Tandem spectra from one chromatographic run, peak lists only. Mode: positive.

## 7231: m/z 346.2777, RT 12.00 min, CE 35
75.026 = 54
80.948 = 18
93.036 = 100
107.004 = 17
117.072 = 39
216.862 = 15
288.736 = 20
304.229 = 88

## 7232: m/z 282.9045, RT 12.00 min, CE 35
66.079 = 24
89.059 = 100
200.145 = 35
214.009 = 27

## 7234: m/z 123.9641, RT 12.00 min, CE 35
96.044 = 73
112.039 = 100

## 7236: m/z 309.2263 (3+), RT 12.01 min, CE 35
173.457 = 100
173.466 = 53
207.526 = 32
209.873 = 33
257.876 = 55
262.570 = 31
280.892 = 42
324.003 = 34
335.393 = 36
387.488 = 34
407.050 = 34
480.230 = 33
512.028 = 44
656.326 = 53

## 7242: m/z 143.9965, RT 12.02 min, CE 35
57.935 = 63
58.942 = 69
59.040 = 63
62.046 = 52
70.065 = 66
84.959 = 100
91.917 = 61
98.096 = 81
105.026 = 60

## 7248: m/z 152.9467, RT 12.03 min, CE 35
50.772 = 77
52.234 = 59
54.672 = 79
54.674 = 100
61.428 = 77
61.431 = 68
67.581 = 58
72.581 = 84
81.335 = 70
84.940 = 73
125.071 = 65

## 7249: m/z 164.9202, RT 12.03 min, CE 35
56.067 = 91
82.106 = 90
109.113 = 100
164.921 = 88

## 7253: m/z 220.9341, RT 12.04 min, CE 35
62.658 = 18
82.245 = 20
82.250 = 18
83.893 = 18
90.976 = 100
92.431 = 20
93.574 = 18
139.745 = 22
173.462 = 76
206.304 = 23

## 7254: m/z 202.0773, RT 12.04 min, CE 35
59.071 = 3
86.096 = 6
102.091 = 4
125.032 = 3
155.984 = 3
202.077 = 100

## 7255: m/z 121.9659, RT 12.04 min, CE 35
80.049 = 100
93.914 = 83
94.065 = 97

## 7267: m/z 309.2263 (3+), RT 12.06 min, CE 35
147.343 = 53
147.352 = 65
147.361 = 64
147.371 = 51
147.380 = 42
160.133 = 43
173.462 = 100
217.433 = 37
226.472 = 35
228.609 = 34
246.148 = 47
257.876 = 45
446.488 = 39
475.324 = 48

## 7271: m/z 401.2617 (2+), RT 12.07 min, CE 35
89.059 = 39
102.067 = 22
136.050 = 23
173.457 = 100
173.466 = 57
177.112 = 28
214.873 = 27
225.712 = 36
289.447 = 32
293.867 = 31
348.919 = 38
384.046 = 33
392.399 = 33
485.482 = 35

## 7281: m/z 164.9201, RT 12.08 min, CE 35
53.256 = 84
56.794 = 99
57.323 = 74
61.428 = 80
74.734 = 92
115.957 = 90
150.659 = 100
156.402 = 90

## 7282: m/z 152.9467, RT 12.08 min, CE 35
51.033 = 67
52.084 = 91
63.208 = 92
72.734 = 83
77.399 = 95
78.840 = 87
94.006 = 79
108.044 = 100
121.288 = 85
142.559 = 81

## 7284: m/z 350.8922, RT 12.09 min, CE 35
90.976 = 100
163.167 = 76
205.011 = 74
322.686 = 69
337.801 = 76
339.161 = 71

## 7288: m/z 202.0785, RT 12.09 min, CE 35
59.987 = 3
61.953 = 4
67.893 = 4
79.893 = 3
95.052 = 4
202.077 = 100

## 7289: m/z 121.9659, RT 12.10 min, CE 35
61.905 = 83
62.953 = 83
93.057 = 100
113.154 = 78

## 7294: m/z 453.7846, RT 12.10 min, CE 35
90.976 = 87
117.027 = 76
235.300 = 79
278.328 = 81
288.723 = 100
355.308 = 79

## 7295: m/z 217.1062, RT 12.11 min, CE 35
80.948 = 38
139.039 = 37
144.873 = 35
155.070 = 56
169.138 = 37
173.081 = 41
217.104 = 100

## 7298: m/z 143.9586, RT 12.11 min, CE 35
84.959 = 67
98.096 = 58
116.972 = 100

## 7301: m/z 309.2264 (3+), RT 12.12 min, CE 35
147.338 = 60
147.357 = 100
147.367 = 79
147.376 = 61
147.386 = 49
173.458 = 69
173.465 = 73
223.886 = 55
257.875 = 67
329.018 = 59
435.751 = 67
515.846 = 55
663.498 = 70
889.832 = 56

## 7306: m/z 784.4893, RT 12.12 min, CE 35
92.100 = 42
104.944 = 48
108.079 = 57
141.025 = 70
161.170 = 68
246.989 = 91
256.239 = 100
296.263 = 88
434.883 = 86
450.807 = 93
498.665 = 90
498.856 = 91
567.570 = 89
588.139 = 93

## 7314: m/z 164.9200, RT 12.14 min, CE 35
104.889 = 45
145.970 = 53
161.964 = 49
164.920 = 100

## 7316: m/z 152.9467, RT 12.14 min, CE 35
58.362 = 82
59.405 = 84
65.838 = 100
79.289 = 86
101.322 = 77

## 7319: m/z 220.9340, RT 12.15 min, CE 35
90.976 = 100
103.382 = 18
108.406 = 21
117.875 = 23
129.550 = 24
135.500 = 23
152.114 = 23
154.294 = 24
168.288 = 23
173.457 = 41
188.342 = 20
195.588 = 19
197.357 = 20

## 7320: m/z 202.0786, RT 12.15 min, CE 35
64.051 = 3
86.096 = 4
97.899 = 3
144.138 = 3
202.077 = 100

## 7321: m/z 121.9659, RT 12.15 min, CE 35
56.046 = 100
66.034 = 93
85.880 = 98

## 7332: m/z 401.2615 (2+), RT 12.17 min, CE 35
89.059 = 17
107.470 = 17
173.462 = 100
218.496 = 18
248.671 = 20
258.559 = 19
273.658 = 20
333.237 = 19
361.350 = 23
393.901 = 21
436.696 = 19
461.471 = 20
570.464 = 21
636.145 = 23

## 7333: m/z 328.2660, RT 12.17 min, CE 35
64.069 = 11
75.026 = 25
79.891 = 12
89.059 = 16
93.036 = 45
94.868 = 12
98.984 = 100
117.072 = 18
199.865 = 15

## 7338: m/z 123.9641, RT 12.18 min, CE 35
75.984 = 87
96.044 = 96
96.913 = 83
105.961 = 81
112.039 = 100
116.123 = 95

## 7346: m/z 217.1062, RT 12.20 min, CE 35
59.044 = 67
69.005 = 48
80.948 = 61
83.037 = 52
83.049 = 55
111.044 = 65
116.096 = 50
116.105 = 52
127.949 = 61
155.070 = 77
173.080 = 96
176.210 = 52
217.104 = 100

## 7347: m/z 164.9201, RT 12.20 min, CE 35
51.985 = 58
73.011 = 56
111.132 = 57
164.920 = 100

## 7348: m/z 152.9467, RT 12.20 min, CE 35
51.935 = 55
55.057 = 58
85.076 = 57
102.022 = 100
108.044 = 66
111.943 = 59
115.066 = 79
115.083 = 64

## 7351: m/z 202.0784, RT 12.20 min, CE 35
69.888 = 3
86.096 = 5
166.911 = 3
171.935 = 3
177.919 = 3
202.077 = 100

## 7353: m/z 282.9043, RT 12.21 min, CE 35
65.952 = 19
89.059 = 100
109.865 = 23
132.982 = 21
174.110 = 24
204.874 = 24

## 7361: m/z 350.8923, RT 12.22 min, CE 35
62.459 = 20
67.071 = 17
74.690 = 18
77.960 = 20
105.463 = 16
173.464 = 100
287.556 = 19
320.982 = 18

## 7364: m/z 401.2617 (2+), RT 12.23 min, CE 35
89.059 = 89
128.355 = 50
147.343 = 77
147.352 = 96
147.360 = 100
147.369 = 78
147.478 = 47
159.654 = 50
173.459 = 88
173.466 = 77
175.777 = 46
206.740 = 51
329.321 = 57
758.031 = 59

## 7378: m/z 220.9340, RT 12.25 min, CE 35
54.704 = 19
56.350 = 19
67.334 = 18
83.829 = 20
88.443 = 19
90.584 = 19
90.976 = 100
104.240 = 18
113.745 = 19
156.658 = 19
163.492 = 19
171.759 = 22
173.456 = 37
173.465 = 35

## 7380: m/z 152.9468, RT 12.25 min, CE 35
52.050 = 70
54.021 = 70
71.989 = 70
72.095 = 79
85.891 = 70
88.990 = 100
132.097 = 70

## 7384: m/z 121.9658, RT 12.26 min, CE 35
94.065 = 100
120.113 = 76

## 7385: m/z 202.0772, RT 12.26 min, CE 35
74.974 = 3
85.026 = 3
102.091 = 4
202.077 = 100

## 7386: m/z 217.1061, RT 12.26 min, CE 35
55.054 = 46
61.005 = 29
80.947 = 45
155.071 = 37
173.081 = 48
209.021 = 33
217.105 = 100

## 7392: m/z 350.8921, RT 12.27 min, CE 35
64.749 = 54
85.268 = 47
90.976 = 72
107.273 = 43
147.343 = 69
147.351 = 77
147.361 = 100
147.369 = 57
147.378 = 55
173.457 = 45
173.465 = 58
205.696 = 49
217.447 = 43
290.600 = 43

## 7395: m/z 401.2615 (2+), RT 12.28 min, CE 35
89.059 = 22
133.086 = 13
163.610 = 14
173.462 = 100
229.052 = 13
243.837 = 14
253.942 = 14
255.656 = 14
262.709 = 12
293.024 = 16
337.663 = 14
575.920 = 17
704.751 = 15
733.034 = 15

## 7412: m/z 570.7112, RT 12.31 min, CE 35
89.059 = 100
146.945 = 60
201.176 = 57
353.855 = 66

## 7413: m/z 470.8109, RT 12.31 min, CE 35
74.897 = 67
85.865 = 73
87.044 = 100
88.057 = 72
128.983 = 73
131.106 = 73
226.160 = 74
269.297 = 71
272.164 = 67
305.743 = 69
305.860 = 77

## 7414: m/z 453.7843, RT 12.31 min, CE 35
80.870 = 84
87.043 = 77
141.138 = 100
145.023 = 78
197.026 = 89
316.378 = 100

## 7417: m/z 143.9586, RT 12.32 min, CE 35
58.934 = 80
70.065 = 83
84.960 = 100

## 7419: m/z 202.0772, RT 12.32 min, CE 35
53.954 = 3
73.881 = 3
112.123 = 3
123.059 = 3
202.077 = 100

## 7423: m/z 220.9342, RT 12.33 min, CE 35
55.003 = 21
56.037 = 26
63.017 = 21
87.073 = 20
90.976 = 100
97.062 = 24
100.997 = 25
212.897 = 23

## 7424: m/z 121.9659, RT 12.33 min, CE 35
64.120 = 52
74.798 = 54
80.165 = 54
92.500 = 54
93.057 = 100
93.744 = 50
102.801 = 52
104.562 = 52
115.459 = 67

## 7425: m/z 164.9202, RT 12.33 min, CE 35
56.113 = 36
58.363 = 37
59.417 = 36
78.507 = 42
80.437 = 36
90.417 = 38
147.331 = 39
147.339 = 44
147.348 = 57
147.358 = 100
147.367 = 64
147.376 = 57
147.385 = 42
164.920 = 70

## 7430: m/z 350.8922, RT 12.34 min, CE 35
69.926 = 32
90.976 = 100
141.065 = 37
234.076 = 38

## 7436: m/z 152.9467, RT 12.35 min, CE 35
54.003 = 91
70.103 = 91
102.021 = 100
126.054 = 88
143.843 = 98

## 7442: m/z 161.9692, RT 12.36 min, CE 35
59.615 = 57
65.530 = 47
75.889 = 43
90.714 = 45
93.895 = 54
106.607 = 46
112.733 = 55
124.539 = 53
147.338 = 49
147.347 = 73
147.355 = 100
147.365 = 63
147.374 = 59
157.809 = 46

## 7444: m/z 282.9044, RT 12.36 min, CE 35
63.067 = 43
89.059 = 100
112.876 = 47
114.961 = 50
149.096 = 67
182.890 = 46
234.230 = 42
235.118 = 49
266.851 = 45

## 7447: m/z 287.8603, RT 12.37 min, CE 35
73.656 = 43
77.417 = 44
77.749 = 45
89.406 = 47
106.086 = 54
128.998 = 49
138.572 = 46
147.340 = 77
147.347 = 56
147.358 = 100
147.366 = 77
147.376 = 60
147.385 = 64
173.458 = 64

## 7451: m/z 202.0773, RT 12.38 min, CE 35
58.065 = 3
85.901 = 3
149.163 = 3
179.973 = 3
202.077 = 100

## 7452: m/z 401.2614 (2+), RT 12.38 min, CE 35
89.059 = 47
133.085 = 62
147.336 = 68
147.345 = 70
147.353 = 64
147.363 = 100
147.372 = 67
147.381 = 52
173.457 = 52
173.464 = 73
214.227 = 53
265.203 = 49
302.871 = 53
555.745 = 49

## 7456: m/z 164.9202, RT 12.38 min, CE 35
65.462 = 48
72.721 = 45
89.842 = 56
114.472 = 60
119.936 = 53
133.745 = 59
164.920 = 100

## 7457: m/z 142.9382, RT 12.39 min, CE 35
51.764 = 75
54.032 = 83
56.784 = 78
58.123 = 94
90.275 = 100
105.210 = 87
118.967 = 79
122.488 = 88

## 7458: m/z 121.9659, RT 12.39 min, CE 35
56.903 = 81
58.931 = 74
63.009 = 74
65.923 = 83
93.057 = 100

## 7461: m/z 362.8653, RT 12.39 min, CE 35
66.615 = 12
69.664 = 13
94.188 = 12
128.420 = 15
164.920 = 49
173.328 = 14
173.461 = 100
176.267 = 16
185.616 = 13
204.399 = 14
216.631 = 12
236.853 = 13
294.877 = 19

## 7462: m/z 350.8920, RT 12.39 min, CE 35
65.906 = 20
70.150 = 20
89.059 = 23
91.028 = 20
134.811 = 23
173.458 = 100
210.603 = 28

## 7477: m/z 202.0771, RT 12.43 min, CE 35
58.908 = 3
98.891 = 3
112.898 = 3
137.866 = 4
158.187 = 3
202.077 = 100

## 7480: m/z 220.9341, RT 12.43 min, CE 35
58.065 = 21
59.057 = 23
71.996 = 21
90.976 = 100
117.910 = 26
117.927 = 23

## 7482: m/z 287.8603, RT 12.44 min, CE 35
58.425 = 42
83.555 = 43
108.755 = 41
124.527 = 46
147.334 = 57
147.343 = 61
147.351 = 100
147.360 = 91
147.370 = 75
147.378 = 56
173.462 = 97
176.339 = 46
201.775 = 41
226.696 = 48

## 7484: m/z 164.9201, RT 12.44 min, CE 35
52.653 = 62
59.049 = 78
67.910 = 56
70.315 = 50
70.759 = 62
72.786 = 58
76.693 = 56
77.126 = 59
110.478 = 57
130.466 = 58
146.550 = 63
164.920 = 100

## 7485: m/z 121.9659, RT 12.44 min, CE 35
62.007 = 49
80.049 = 59
93.057 = 100
94.065 = 84

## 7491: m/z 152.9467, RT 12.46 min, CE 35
62.912 = 100
67.054 = 86
78.016 = 91
107.001 = 87

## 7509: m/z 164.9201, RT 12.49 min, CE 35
72.921 = 48
75.041 = 46
140.133 = 54
164.920 = 100

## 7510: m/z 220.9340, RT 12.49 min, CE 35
63.981 = 30
64.010 = 34
90.976 = 100
149.137 = 32

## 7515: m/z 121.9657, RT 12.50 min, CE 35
81.913 = 100
83.029 = 87
93.057 = 97

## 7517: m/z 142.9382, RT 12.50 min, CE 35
57.007 = 43
79.010 = 47
118.967 = 100
136.131 = 49

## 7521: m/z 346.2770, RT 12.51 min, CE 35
75.026 = 54
93.036 = 57
105.028 = 19
117.073 = 47
212.003 = 18
217.871 = 20
286.220 = 27
293.027 = 22
304.230 = 100

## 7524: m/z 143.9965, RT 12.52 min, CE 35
84.959 = 100
98.096 = 57
111.045 = 43
116.972 = 76

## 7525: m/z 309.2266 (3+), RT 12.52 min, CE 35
160.132 = 20
170.900 = 17
173.460 = 100
194.815 = 19
254.839 = 17
388.194 = 17
398.455 = 16
404.044 = 22
408.807 = 17
488.653 = 20
493.188 = 20
499.731 = 20
593.661 = 22
632.669 = 19

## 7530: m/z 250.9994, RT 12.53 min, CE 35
59.049 = 100
63.963 = 12
98.984 = 66
98.987 = 14
130.832 = 13
153.882 = 12

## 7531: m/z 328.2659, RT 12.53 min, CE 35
75.026 = 48
89.059 = 22
93.036 = 64
98.984 = 100
117.073 = 22
146.931 = 15
181.911 = 14
283.175 = 16

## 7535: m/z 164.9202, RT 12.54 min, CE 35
61.071 = 47
63.979 = 56
90.106 = 49
104.128 = 47
164.920 = 100

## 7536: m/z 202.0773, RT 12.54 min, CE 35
62.990 = 3
119.928 = 3
143.076 = 3
200.240 = 4
202.077 = 100

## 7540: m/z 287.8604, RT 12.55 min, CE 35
59.062 = 93
63.983 = 100
83.085 = 86
151.092 = 80
155.103 = 75
180.791 = 78

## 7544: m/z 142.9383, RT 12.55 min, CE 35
50.601 = 75
58.340 = 64
77.621 = 69
81.519 = 62
98.611 = 100
105.431 = 77
112.503 = 69
117.698 = 67

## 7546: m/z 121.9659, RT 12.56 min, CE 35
93.057 = 85
94.065 = 100
116.964 = 48
117.022 = 51

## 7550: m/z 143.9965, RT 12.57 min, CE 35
79.016 = 42
79.984 = 39
83.060 = 46
84.959 = 100
98.096 = 71
116.972 = 53

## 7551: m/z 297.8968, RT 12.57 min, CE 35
64.977 = 59
85.092 = 62
87.044 = 100
126.158 = 67
148.031 = 62
157.191 = 63

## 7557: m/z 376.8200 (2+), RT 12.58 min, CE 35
147.338 = 25
147.346 = 27
147.355 = 43
147.364 = 51
147.373 = 33
147.382 = 31
173.463 = 51
187.841 = 25
233.799 = 25
278.852 = 56
296.863 = 100
339.276 = 23
410.118 = 25
647.002 = 30

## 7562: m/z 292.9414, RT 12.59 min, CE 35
72.466 = 42
75.499 = 43
80.439 = 52
87.311 = 43
147.347 = 59
147.356 = 100
147.365 = 75
147.373 = 69
147.383 = 48
157.610 = 47
173.463 = 72
233.064 = 45
261.098 = 51
268.376 = 44

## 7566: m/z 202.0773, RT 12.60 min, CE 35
65.925 = 3
140.162 = 4
181.135 = 3
202.077 = 100

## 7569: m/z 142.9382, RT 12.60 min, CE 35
58.327 = 83
63.359 = 84
89.430 = 100
93.140 = 89
98.432 = 94
100.276 = 84
109.658 = 86
117.573 = 90
124.205 = 81

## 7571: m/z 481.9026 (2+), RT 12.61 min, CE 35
98.464 = 8
110.667 = 8
128.274 = 10
139.941 = 9
173.461 = 56
218.895 = 13
251.914 = 13
268.941 = 23
269.925 = 100
289.034 = 12
303.305 = 11
366.909 = 32
367.894 = 14
860.485 = 11

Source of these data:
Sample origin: Homo sapiens
MS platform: Obitrap ID-X Tribrid
Time: 2-10 days (fresh, pre-placement)
Material: tibial bone
Method: HILIC, positive ESI, metabolomics
Clinical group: deceased body donor
Decomposition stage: Fresh
Project: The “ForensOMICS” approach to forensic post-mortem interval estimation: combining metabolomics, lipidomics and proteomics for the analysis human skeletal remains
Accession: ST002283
